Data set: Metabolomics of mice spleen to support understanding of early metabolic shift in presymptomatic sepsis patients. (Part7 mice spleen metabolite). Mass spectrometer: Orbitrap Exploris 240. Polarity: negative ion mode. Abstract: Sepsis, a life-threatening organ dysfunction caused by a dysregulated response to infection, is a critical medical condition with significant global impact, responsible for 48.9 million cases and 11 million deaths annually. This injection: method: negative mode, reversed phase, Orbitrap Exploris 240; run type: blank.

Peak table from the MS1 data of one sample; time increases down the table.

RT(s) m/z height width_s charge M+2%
349 275.918 4.0e4 35 - -
349 155.909 2.8e4 27 - -
349 673.705 2.5e4 34 - -
349 509.797 2.4e4 31 - -
350 210.879 3.8e4 13 - -
350 220.909 3.6e4 10 - -
350 232.859 3.3e4 38 - -
350 244.884 3.0e4 34 - -
352 177.845 3.1e4 17 - -
352 218.868 2.9e4 6 - -
352 275.880 6.8e4 156 - -
352 173.876 3.3e4 36 - -
354 620.764 2.2e4 14 - -
354 145.923 2.7e4 12 - -
354 624.707 2.5e4 14 - -
355 285.853 5.4e4 52 - -
355 134.895 2.6e4 21 - -
357 342.825 2.9e4 32 - -
357 228.960 2.2e4 16 - -
357 267.848 5.6e4 67 - -
357 247.885 2.8e4 10 - -
357 255.861 2.5e4 26 - -
358 421.797 2.2e4 45 - -
361 522.775 2.1e4 40 - -
362 265.851 7.8e4 85 - -
362 126.874 4.7e4 35 - -
362 88.933 2.5e4 46 - -
363 255.822 7.9e4 62 - -
364 121.905 2.7e4 16 - -
364 195.913 2.8e4 110 - -
365 197.852 2.3e4 64 - -
366 480.793 2.2e4 27 - -
366 220.845 2.6e4 74 - -
366 336.018 2.2e4 3 - -
367 271.874 3.0e4 16 - -
367 211.831 2.9e4 53 - -
368 230.874 2.7e4 66 - -
369 203.844 4.2e4 78 - -
369 201.124 2.7e4 6 - -
369 410.812 2.4e4 8 - -
